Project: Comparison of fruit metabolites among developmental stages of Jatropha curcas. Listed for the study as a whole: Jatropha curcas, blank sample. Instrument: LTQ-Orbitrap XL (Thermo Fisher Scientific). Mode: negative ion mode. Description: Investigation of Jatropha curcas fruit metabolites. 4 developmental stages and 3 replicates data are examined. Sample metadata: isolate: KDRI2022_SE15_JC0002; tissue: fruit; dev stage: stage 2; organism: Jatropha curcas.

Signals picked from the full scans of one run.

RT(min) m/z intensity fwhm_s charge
21.11 967.010 1.2e5 34 -
21.15 926.097 1.2e5 9 -
21.15 433.170 1.2e5 9 -
21.15 1452.604 1.1e5 21 -
21.18 463.217 2.2e5 9 -
21.18 1290.094 1.3e5 27 -
21.18 949.023 1.3e5 7 -
21.18 1334.099 1.2e5 7 2
21.18 492.013 1.0e5 34 2
21.18 1408.079 9.9e4 16 -
21.20 393.046 9.6e5 18 2
21.20 823.075 4.1e5 9 1
21.20 1352.114 3.3e5 12 2
21.20 1361.119 2.9e5 10 2
21.20 877.083 2.8e5 9 2
21.20 1343.109 2.4e5 10 2
21.20 983.098 1.8e5 9 1
21.20 1136.209 1.8e5 7 1
21.20 627.155 1.6e5 7 -
21.20 1398.573 1.3e5 29 -
21.20 940.050 1.2e5 34 -
21.20 1325.093 1.1e5 5 -
21.20 1271.136 1.0e5 7 -
21.20 949.007 1.0e5 34 -
21.20 501.520 9.8e4 28 -
21.23 657.585 1.5e5 28 -
21.23 1397.068 1.4e5 27 -
21.26 967.034 2.8e5 16 -
21.26 937.094 2.6e5 9 1
21.26 506.033 2.4e5 32 -
21.26 468.043 1.9e5 9 2
21.26 539.249 1.9e5 9 -
21.26 1451.102 1.7e5 21 2
21.26 584.009 1.7e5 32 -
21.26 1290.427 1.6e5 11 -
21.26 1290.763 1.5e5 20 -
21.26 1406.076 1.4e5 27 2
21.26 1132.616 1.3e5 29 2
21.26 511.238 1.1e5 9 -
21.26 603.134 1.0e5 9 -
21.29 1187.036 2.0e5 38 1
21.29 501.018 1.9e5 39 -
21.29 940.552 1.4e5 12 -
21.29 968.109 1.0e5 32 -
21.32 949.559 6.3e5 30 1
21.32 1424.089 6.2e5 27 2
21.32 1415.083 4.4e5 27 2
21.32 1442.099 4.3e5 25 2
21.32 1004.047 1.7e5 38 1
21.35 1111.110 3.3e5 16 1
21.35 1316.177 3.3e5 40 -
21.35 555.051 2.7e5 14 2
21.35 913.033 1.9e5 16 1
21.35 1426.596 1.2e5 25 -
21.38 925.094 2.5e5 45 -
21.38 971.079 2.2e5 34 -
21.38 967.112 1.7e5 29 -
21.38 1030.063 9.8e4 32 1
21.38 1407.575 9.6e4 13 -
21.41 511.108 7.4e5 9 1
21.41 1212.122 6.8e5 9 2
21.41 941.052 1.1e5 16 -
21.41 1182.613 1.1e5 9 -
21.41 501.080 1.0e5 9 -
21.41 853.593 9.6e4 27 -
21.44 465.103 9.6e5 11 1
21.44 838.212 3.4e5 11 1
21.44 525.080 2.4e5 11 -
21.44 709.072 2.2e5 11 1
21.44 1203.118 2.2e5 9 2
21.44 979.213 1.9e5 7 1
21.44 1457.178 1.8e5 7 1
21.44 1397.571 1.0e5 34 2
21.47 1317.180 2.0e5 40 -
21.47 1311.131 1.7e5 9 2
21.50 1066.076 9.0e5 13 2
21.50 1029.104 8.5e5 20 1
21.50 573.033 3.7e5 15 2
21.50 1003.044 3.2e5 38 -
21.50 1129.060 2.8e5 11 1
21.50 1048.065 1.6e5 15 2
21.50 1240.630 1.2e5 7 2
21.50 490.038 1.1e5 18 2
21.50 853.091 1.1e5 27 -
21.50 153.019 1.0e5 15 -
21.53 539.249 5.5e5 9 1
21.53 1057.071 3.6e5 15 2
21.53 1147.073 3.1e5 15 1
21.53 1201.061 2.3e5 11 1
21.56 981.083 4.1e5 17 1
21.56 564.028 3.6e5 17 2
21.56 1165.586 3.2e5 9 1
21.56 551.038 1.8e5 27 2
21.56 692.023 1.1e5 17 2
21.59 509.223 9.3e5 9 1
21.59 869.346 7.4e5 9 1
21.59 441.082 2.7e5 8 -
21.59 823.340 1.8e5 7 1
21.59 645.239 1.6e5 8 -
21.59 960.077 1.6e5 9 -
21.59 585.051 1.4e5 15 1
21.59 831.088 1.4e5 11 1
21.59 600.026 1.1e5 17 2
21.59 463.218 1.1e5 9 -
21.62 391.160 6.1e5 9 1
21.62 297.061 2.0e5 9 -
21.62 454.046 1.8e5 9 2
21.62 373.150 1.3e5 9 -
21.62 365.145 1.2e5 9 -
21.65 385.113 8.6e5 9 1
21.65 603.134 2.9e5 11 1
21.65 377.181 1.4e5 15 -
21.65 923.078 1.1e5 11 -
21.65 1035.075 1.1e5 20 2
21.65 542.033 9.8e4 27 -
21.68 171.066 6.5e5 16 1
21.68 570.068 4.2e5 25 1
21.68 321.025 2.9e5 20 1
21.68 829.306 2.6e5 7 1
21.68 438.931 2.6e5 21 -
21.68 880.199 1.7e5 11 -
21.68 442.925 1.5e5 19 -
21.68 952.078 1.5e5 24 -
21.68 395.110 1.4e5 25 -
21.68 215.033 1.3e5 27 -
21.68 979.206 1.2e5 7 2
21.68 127.076 1.1e5 14 -
21.68 871.194 1.1e5 11 1
21.68 962.497 1.0e5 23 1
21.71 225.113 7.6e5 22 1
21.71 1142.438 3.6e5 9 1
21.71 221.045 2.5e5 9 -
21.71 1013.299 2.1e5 9 1
21.71 387.092 1.2e5 7 -
21.71 574.221 1.0e5 12 -
21.75 1448.788 1.3e5 22 1
21.75 194.988 1.3e5 42 -
21.75 627.043 1.1e5 14 2
21.78 697.210 8.1e5 22 1
21.78 440.928 3.0e5 25 1
21.78 528.165 2.8e5 23 -
21.78 569.074 2.2e5 25 -
21.78 623.160 2.0e5 12 1
21.78 384.078 1.7e5 22 -
21.78 399.025 1.5e5 27 -
21.78 1255.095 1.1e5 19 1
21.78 1319.647 1.1e5 17 -
21.78 462.043 1.1e5 27 2
21.81 641.113 5.9e5 10 1
21.81 599.103 3.6e5 10 1
21.81 307.139 3.6e5 9 -
21.81 1146.688 2.7e5 25 -
21.81 1179.431 1.6e5 21 1
21.83 942.259 4.4e5 8 1
21.83 629.126 3.1e5 8 -
21.83 813.119 2.4e5 8 -
21.83 243.123 1.3e5 9 -
21.83 815.115 1.2e5 7 -
21.86 239.092 7.3e5 8 1
21.86 857.324 4.3e5 8 1
21.86 519.113 4.2e5 8 1
21.86 565.119 1.7e5 10 -
21.86 1181.298 1.2e5 7 -
21.86 807.108 1.0e5 6 -
21.89 1025.255 7.1e5 6 1
21.89 936.249 2.2e5 6 1
21.89 766.129 2.2e5 6 2
21.89 453.197 2.0e5 8 -
21.89 623.116 1.7e5 8 -
21.89 477.139 1.6e5 10 -
21.89 592.253 1.3e5 17 -
21.91 1019.245 6.5e5 8 1
21.91 671.197 2.3e5 8 1
21.91 953.307 2.2e5 6 1
21.91 751.114 1.2e5 8 1
21.91 730.155 1.2e5 9 2
21.91 982.182 1.1e5 6 2
21.91 434.105 1.1e5 6 -
21.91 650.135 1.0e5 8 -
21.94 651.067 6.0e5 11 1
21.94 477.103 5.2e5 9 1
21.94 467.074 4.8e5 9 1
21.94 827.314 3.4e5 9 1
21.94 1259.419 2.3e5 6 1
21.94 899.179 2.1e5 6 1
21.94 657.218 2.0e5 8 -
21.94 1099.264 2.0e5 6 2
21.94 979.679 1.6e5 8 2
21.94 703.092 1.2e5 8 2
21.94 431.085 1.2e5 6 -
21.94 531.244 1.1e5 8 -
21.97 1371.215 8.2e5 8 1
21.97 883.212 4.4e5 8 2
21.97 1117.208 4.3e5 6 2
21.97 1371.717 3.7e5 8 2
21.97 1409.166 1.6e5 9 2
21.97 469.062 1.4e5 7 -
21.97 1354.271 1.3e5 6 -
21.97 1049.256 1.2e5 8 -
21.97 1315.820 1.2e5 6 -
